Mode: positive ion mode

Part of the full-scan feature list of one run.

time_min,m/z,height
17.93,567.707,8.1e0
17.93,101.013,7.1e0
17.94,125.472,1.4e1
17.94,523.720,1.4e1
17.94,365.790,1.4e1
17.95,512.832,4.6e1
17.95,146.979,3.1e1
17.95,100.509,2.3e1
17.95,478.719,1.7e1
17.96,259.889,4.9e1
17.96,263.871,4.1e1
17.96,257.891,1.8e1
17.96,153.956,1.4e1
17.96,238.380,1.2e1
17.97,256.888,3.7e1
17.97,155.991,3.2e1
17.97,288.898,2.6e1
17.97,525.714,2.4e1
17.97,140.996,2.1e1
17.97,109.021,2.0e1
17.98,152.991,1.6e1
17.99,480.722,3.2e1
17.99,291.871,1.4e1
17.99,148.972,1.0e1
17.99,100.014,9.9e0
17.99,105.961,8.9e0
17.99,305.908,2.8e1
18.00,509.724,3.7e1
18.00,494.820,3.6e1
18.00,295.872,2.3e1
18.00,291.863,1.9e1
18.00,254.864,1.2e1
18.00,556.711,1.0e1
18.00,218.874,1.0e1
18.01,301.902,1.7e1
18.01,136.462,1.6e1
18.01,223.994,1.6e1
18.01,321.888,8.1e0
18.02,124.959,1.2e1
18.02,111.522,1.1e1
